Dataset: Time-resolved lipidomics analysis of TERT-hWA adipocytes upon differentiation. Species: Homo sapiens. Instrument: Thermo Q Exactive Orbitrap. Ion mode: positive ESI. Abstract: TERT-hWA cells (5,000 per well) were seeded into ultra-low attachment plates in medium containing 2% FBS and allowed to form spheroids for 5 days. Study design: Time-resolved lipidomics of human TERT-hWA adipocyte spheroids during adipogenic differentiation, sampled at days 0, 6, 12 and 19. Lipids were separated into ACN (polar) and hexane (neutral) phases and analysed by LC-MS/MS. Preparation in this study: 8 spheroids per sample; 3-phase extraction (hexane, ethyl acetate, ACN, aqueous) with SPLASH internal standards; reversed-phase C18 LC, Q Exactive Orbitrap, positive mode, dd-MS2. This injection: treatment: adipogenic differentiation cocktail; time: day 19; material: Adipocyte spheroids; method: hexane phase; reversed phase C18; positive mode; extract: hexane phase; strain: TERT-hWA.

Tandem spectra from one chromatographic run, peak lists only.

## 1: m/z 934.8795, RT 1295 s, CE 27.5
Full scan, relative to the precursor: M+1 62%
102.1283 100
74.0971 1
97.0079 1

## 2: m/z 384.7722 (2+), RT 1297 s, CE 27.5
102.0919 100
384.7726 35
585.3759 29
123.1172 20
202.1076 12
66.3907 12
586.3800 8
284.1862 7
62.0609 7
81.0707 6
234.1781 6
128.1073 6
184.1701 4
302.1966 3
334.7278 3
97.0077 3
193.1389 3
102.1282 2
66.3953 2
103.0952 2
707.4795 2
402.2100 2
273.0297 2
338.3412 2
84.0815 2
58.0658 2
117.0916 2
187.8454 2
229.1155 2
664.4861 2
65.0415 2
699.8481 2
83.0863 2
117.6498 2
359.2808 2
530.5402 2

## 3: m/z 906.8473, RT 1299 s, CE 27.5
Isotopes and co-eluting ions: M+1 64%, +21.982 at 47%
74.0972 100
226.9518 12
102.1283 5
97.0060 4
362.9274 3
74.0608 3
97.0096 2
430.9156 2
158.9643 2
95.0863 1
294.9397 1
90.9772 1
443.1704 1

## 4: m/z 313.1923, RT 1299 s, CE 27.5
91.0549 100
149.0237 30
159.0209 13
215.0836 11
275.1411 5
209.0812 5
57.0708 5
191.0707 4
59.0500 4
219.0784 3
97.0058 2
167.0345 1
81.0706 1

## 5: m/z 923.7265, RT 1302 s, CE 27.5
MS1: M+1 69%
855.7421 100
599.5023 15
577.5203 14
573.4876 5
551.5035 5
226.9516 5
90.9773 5
95.0828 4
88.1127 3
81.0707 3
97.0078 3
95.0793 2
549.4904 2
95.0863 2
571.4694 2
601.5169 1
83.0863 1
243.9420 1
97.1017 1
109.1017 1
69.0706 1
362.9276 1
89.1161 1
90.0919 1
760.2751 1
720.5894 1
67.0551 1
855.8132 1
732.8868 1
530.0352 1
921.2925 1

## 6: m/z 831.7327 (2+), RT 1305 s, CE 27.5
831.7336 100
575.4929 11
574.4898 9
553.5110 8
552.5079 8
573.4863 2
551.5036 2
239.2373 1

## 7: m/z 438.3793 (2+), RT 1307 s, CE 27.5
133.0862 100
239.1494 99
89.0604 62
66.3401 20
177.1125 14
149.1176 10
107.9672 10
216.9231 9
80.9486 8
151.0967 8
90.9772 8
195.1233 7
97.0073 7
107.0707 6
158.9644 5
71.0862 3
735.8176 3
207.0022 3
226.9514 3
227.2014 3
635.9438 3
359.1693 3
617.8597 3
550.3363 2
243.9417 2
85.9536 2
501.1822 2
113.7605 2
160.8362 2
91.9370 2
218.2794 2
69.0572 2
216.4938 2
142.6171 2
141.0491 2
114.1152 2

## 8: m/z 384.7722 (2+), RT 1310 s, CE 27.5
102.0919 100
384.7729 42
585.3755 30
65.6296 22
123.1173 18
202.1077 10
586.3774 7
284.1863 7
193.1390 6
62.0609 6
97.0088 5
128.1075 5
234.1783 5
81.0707 4
184.1701 4
84.0814 3
65.6277 3
334.7285 3
302.1963 3
97.0054 3
57.0708 3
102.1282 3
402.2115 2
103.0954 2
273.0293 2
59.0500 2
184.1334 2
586.9536 2
324.2184 2
234.6788 2
693.5162 2
555.8670 2
237.6726 2
73.9899 2
95.0864 2
284.2695 2

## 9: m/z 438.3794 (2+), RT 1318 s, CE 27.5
239.1493 100
133.0862 94
89.0604 70
177.1124 20
216.9226 14
80.9485 12
90.9773 10
97.0086 10
158.9643 8
195.1232 8
107.9674 8
149.1176 7
151.0969 6
243.9425 4
98.9193 4
107.0709 4
71.0863 4
226.9518 3
229.4641 3
234.8944 3
431.2660 3
227.2008 2
521.7720 2
869.9654 2
190.1136 2
78.2884 2
210.2773 2
386.2930 2
358.1768 2
91.5288 2
99.2756 2
117.1697 2
229.7603 2
87.0448 2
78.2192 2
76.2916 2

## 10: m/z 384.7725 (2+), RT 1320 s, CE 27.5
102.0919 100
384.7727 40
585.3755 35
123.1173 22
65.9884 17
62.0609 10
202.1076 9
234.1781 8
284.1863 8
128.1073 6
81.0706 6
184.1702 6
586.3785 6
334.7274 6
273.0291 4
302.1966 4
193.1390 4
103.0951 4
97.0089 3
65.9865 3
97.0058 3
84.0814 3
485.3622 2
467.3505 2
707.4863 2
102.1281 2
133.7200 2
757.6826 2
88.1129 2
756.1066 2
370.0006 2
704.4335 2
591.1879 2
338.3418 2
729.4144 2
85.3649 2

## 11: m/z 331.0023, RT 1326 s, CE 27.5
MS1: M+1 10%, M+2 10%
98.9847 100
159.0420 22
176.9896 12
97.0078 8
80.9486 7
174.9927 5
178.9021 4
116.9951 3
237.0473 2
215.0836 2
159.0210 2
216.0868 2
271.1155 2
235.0502 1
100.9890 1
252.9978 1

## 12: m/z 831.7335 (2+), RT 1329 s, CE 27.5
831.7333 100
575.4928 12
574.4902 10
553.5107 9
552.5075 7
551.5033 3
355.0701 3
573.4858 2
226.9517 2
239.0946 1
571.5516 1
299.0625 1
572.5551 1
167.0556 1
413.2660 1
359.0302 1
354.8941 1
158.9642 1

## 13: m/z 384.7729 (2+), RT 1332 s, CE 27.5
102.0919 100
384.7728 38
585.3761 26
123.1173 19
65.9509 13
202.1077 10
234.1779 9
62.0609 8
586.3793 7
284.1871 7
81.0705 5
103.0952 5
102.1282 4
184.1700 4
402.2123 4
128.1075 4
273.0294 4
302.1960 4
97.0085 3
84.0814 3
65.9528 3
334.7276 3
193.1386 2
97.0053 2
467.3468 2
145.4072 2
719.4197 2
163.0185 2
162.9181 1
166.1596 1
81.7388 1
228.1243 1
170.6164 1
178.3082 1
193.6407 1
117.0910 1

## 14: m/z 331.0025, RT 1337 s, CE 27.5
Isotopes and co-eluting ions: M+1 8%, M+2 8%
98.9848 100
159.0420 24
176.9896 13
174.9924 8
97.0069 8
80.9486 7
178.9021 5
215.0835 3
237.0474 3
116.9952 3
100.9891 3
159.0209 2
216.0869 2
176.9969 2
90.9774 1
252.9978 1
161.0461 1
135.0032 1
57.0708 1
235.0499 1
164.9229 1
222.8816 1

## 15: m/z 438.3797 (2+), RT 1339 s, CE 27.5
239.1494 100
133.0863 91
89.0604 73
66.3419 19
177.1126 19
80.9486 14
216.9228 13
90.9774 12
149.1177 11
151.0966 10
107.9673 9
158.9644 8
195.1232 7
97.0072 6
107.0708 6
226.9520 5
234.8941 4
71.0863 4
409.8968 3
128.9538 3
243.9431 3
98.9196 3
865.7952 3
66.3405 3
445.9221 3
87.0447 3
459.5946 3
467.5312 3
399.8939 3
85.1017 3
146.1624 2
175.9552 2
175.0936 2
68.6613 2
221.1389 2
255.2237 2

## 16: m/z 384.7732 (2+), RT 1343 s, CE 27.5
102.0919 100
384.7728 42
585.3755 25
123.1172 19
202.1077 10
62.0610 7
586.3782 7
284.1861 6
66.3915 6
273.0292 5
234.1781 5
81.0706 5
66.3999 5
66.3942 4
102.1284 4
184.1699 4
128.1074 4
66.4015 4
66.3984 3
302.1970 3
97.0087 3
97.0059 3
334.7285 3
335.2299 3
707.4826 2
193.1389 2
485.2861 2
59.0500 2
485.3586 2
66.3963 2
698.3639 2
57.0708 2
95.0860 2
103.0951 2
504.0431 2
233.5625 2

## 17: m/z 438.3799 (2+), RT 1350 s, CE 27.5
239.1494 100
133.0863 90
89.0604 68
66.3946 17
80.9486 16
177.1125 16
216.9230 15
151.0969 11
158.9644 11
90.9772 10
149.1177 9
107.9673 8
195.1232 7
97.0064 5
66.3925 5
107.0708 5
226.9517 4
128.9538 3
98.9194 3
66.3961 3
187.4969 3
82.9456 3
570.4548 3
61.0657 2
200.7222 2
454.0630 2
97.0091 2
693.9566 2
71.0863 2
775.9348 2
213.1239 2
158.8253 2
468.3692 2
181.6280 2
69.0707 2
66.5882 2

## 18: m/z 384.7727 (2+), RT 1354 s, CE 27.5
102.0919 100
384.7727 40
585.3760 33
123.1172 20
65.9529 11
62.0610 10
202.1079 10
234.1779 9
586.3799 8
284.1863 7
273.0291 6
65.9549 6
334.7282 5
81.0705 5
193.1389 4
97.0060 4
128.1073 4
184.1699 4
103.0953 3
102.1282 3
84.0814 3
302.1964 3
335.2301 3
338.3412 2
402.2132 2
255.1203 2
425.1083 2
234.6796 2
181.8822 2
88.1125 2
228.7414 2
93.9998 2
708.4865 2
95.0860 2
373.5955 2
451.3468 2

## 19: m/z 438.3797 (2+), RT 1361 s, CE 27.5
133.0862 100
239.1493 100
89.0604 69
177.1125 23
66.2565 17
80.9485 14
216.9233 14
107.9672 12
149.1173 12
90.9774 12
151.0970 10
158.9644 8
66.2546 6
128.9540 6
71.0863 5
195.1228 5
97.0059 5
107.0708 4
98.9195 4
102.1281 3
183.1752 3
757.8050 3
243.9429 3
227.2006 3
688.4199 3
316.2767 3
794.9091 2
448.3293 2
346.6686 2
79.1547 2
113.4081 2
88.4035 2
169.8770 2
152.0946 2
137.1636 2
103.2727 2

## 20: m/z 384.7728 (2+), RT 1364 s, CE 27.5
102.0919 100
384.7729 30
585.3757 27
123.1172 20
65.9541 16
202.1081 8
234.1779 8
62.0609 8
284.1861 6
193.1389 6
586.3767 5
334.7281 5
81.0706 5
97.0066 5
302.1968 4
273.0291 4
128.1075 4
102.1283 4
184.1700 4
103.0954 3
402.2136 2
59.0500 2
195.9046 2
88.1128 2
485.3582 2
97.0093 2
620.0158 2
335.2302 2
152.5602 2
123.0417 2
329.9504 1
487.6859 1
240.2099 1
666.6960 1
382.6627 1
197.4790 1

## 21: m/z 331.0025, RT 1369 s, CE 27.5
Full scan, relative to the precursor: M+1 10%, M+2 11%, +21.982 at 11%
98.9848 100
159.0420 23
176.9895 13
80.9485 7
174.9924 5
178.9021 5
97.0084 4
215.0836 3
116.9952 3
159.0209 3
237.0476 2
100.9890 2
216.0873 2
90.9772 2
164.9228 2
276.1447 1
222.8815 1
252.9969 1
80.9464 1
141.0313 1

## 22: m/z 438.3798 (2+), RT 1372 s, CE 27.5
239.1493 100
133.0862 98
89.0604 69
177.1125 18
216.9231 17
66.3955 17
90.9773 16
80.9485 12
195.1232 10
107.9673 10
158.9644 9
151.0968 9
149.1176 8
97.0084 5
98.9193 4
107.0708 4
234.8938 3
66.3985 3
128.9541 3
227.2015 3
541.8728 3
243.9419 2
168.7344 2
508.4207 2
95.6660 2
131.9691 2
87.0447 2
148.4908 2
548.7965 2
66.3936 2
171.6505 2
424.0644 2
112.2452 2
642.2180 2
99.6196 2
140.3304 2

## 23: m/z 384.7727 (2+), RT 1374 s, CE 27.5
102.0919 100
384.7726 41
585.3754 32
123.1172 19
202.1075 11
66.3950 10
284.1853 8
62.0609 8
273.0290 6
586.3769 6
193.1386 6
234.1781 6
97.0067 5
81.0705 5
128.1073 4
184.1698 4
334.7286 4
66.3929 3
84.0815 2
66.3965 2
402.2136 2
102.1284 2
302.1968 2
103.0953 2
485.3609 2
103.0757 2
405.8591 2
117.5391 2
192.6318 2
152.3942 1
142.4678 1
65.0416 1
513.3418 1
106.3701 1
139.5889 1
99.6029 1

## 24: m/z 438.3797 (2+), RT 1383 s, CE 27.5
133.0862 100
239.1493 94
89.0604 67
65.7786 32
80.9486 16
216.9229 15
177.1124 14
90.9772 11
107.9675 10
149.1178 10
158.9644 9
195.1230 9
151.0966 9
97.0060 8
71.0863 6
226.9517 5
97.0093 5
107.0707 5
121.1227 4
227.2007 4
98.9193 3
757.7791 3
85.1019 3
128.9539 3
175.9545 2
621.8912 2
440.8239 2
326.7031 2
233.5579 2
112.1589 2
124.7819 2
180.8555 2
66.2747 2
280.7391 2
126.8676 2
80.1454 2

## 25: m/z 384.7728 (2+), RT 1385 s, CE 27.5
102.0919 100
384.7726 37
585.3760 32
123.1173 21
202.1080 9
62.0609 9
284.1863 9
586.3804 8
66.2161 7
234.1780 6
128.1075 5
66.2141 5
81.0706 4
193.1390 4
273.0294 4
334.7277 4
97.0064 4
102.1283 3
184.1699 3
84.0814 2
103.0955 2
65.0417 2
467.3490 2
285.1874 2
234.6788 2
88.1128 2
302.1971 2
68.3216 1
66.6379 1
57.0708 1
582.2183 1
235.6973 1
65.0402 1
485.3618 1
164.0779 1
211.0800 1

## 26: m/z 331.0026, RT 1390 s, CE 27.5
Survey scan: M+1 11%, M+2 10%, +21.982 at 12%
98.9847 100
159.0419 26
176.9894 10
80.9485 8
97.0064 7
174.9924 6
178.9023 5
159.0206 3
215.0834 3
116.9953 2
90.9773 2
100.9888 2
216.0865 2
97.0098 2
237.0470 2
161.0462 1
141.0313 1
164.9233 1
275.1413 1

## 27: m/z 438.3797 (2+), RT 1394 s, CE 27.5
239.1493 100
133.0863 96
89.0604 66
65.7805 24
177.1124 17
90.9772 15
80.9486 15
216.9229 13
107.9673 12
195.1232 10
149.1177 9
65.7785 9
151.0969 9
158.9645 8
107.0708 7
226.9521 5
97.0058 5
98.9195 4
97.0090 4
128.9539 4
62.9826 3
234.8945 3
102.1281 3
735.0352 2
278.5687 2
767.3066 2
855.0949 2
507.6651 2
67.9145 2
118.9888 2
353.8292 2
214.4884 2
532.4140 2
109.2281 2
251.0091 2
606.7194 2

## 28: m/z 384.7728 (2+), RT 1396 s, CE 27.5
102.0919 100
384.7726 48
585.3758 24
123.1172 20
65.6356 19
202.1075 12
284.1864 9
62.0609 9
234.1781 7
586.3798 6
97.0088 5
65.6375 5
128.1073 5
81.0706 4
193.1390 4
103.0953 3
273.0289 3
302.1968 3
97.0054 3
184.1700 3
102.1283 2
84.0815 2
338.3429 2
335.2288 2
467.3490 2
59.0499 2
88.1127 2
757.8883 2
402.2114 2
284.6824 2
314.7126 2
170.6581 2
65.0416 1
140.8559 1
106.9710 1
81.1933 1

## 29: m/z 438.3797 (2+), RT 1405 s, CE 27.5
239.1493 100
133.0863 88
89.0604 64
216.9231 17
177.1126 17
90.9773 14
149.1175 12
80.9486 12
151.0968 10
107.9674 10
97.0057 8
226.9520 7
195.1232 7
107.0709 5
97.0093 5
98.9196 5
229.4427 4
243.9427 4
158.9648 3
663.3335 3
227.2011 3
338.9606 3
62.9826 2
218.9878 2
641.7698 2
128.9539 2
659.2845 2
583.5400 2
549.7390 2
200.1570 2
277.3678 2
86.4088 2
150.0269 2
242.5914 2
787.6138 2
235.7224 2

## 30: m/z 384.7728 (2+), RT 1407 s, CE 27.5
102.0919 100
384.7725 42
585.3756 32
123.1172 18
202.1076 11
65.9585 10
284.1864 8
234.1777 7
586.3793 7
65.9565 6
62.0609 6
273.0292 5
102.1283 5
97.0076 5
128.1075 4
184.1700 4
81.0707 3
84.0815 3
193.1388 3
402.2122 3
302.1967 2
707.4814 2
467.3491 2
334.7273 2
234.6800 2
485.2869 2
103.0952 2
512.6375 2
486.9408 2
325.7240 1
67.0551 1
409.9583 1
132.8278 1
240.5648 1
440.2658 1
65.0417 1
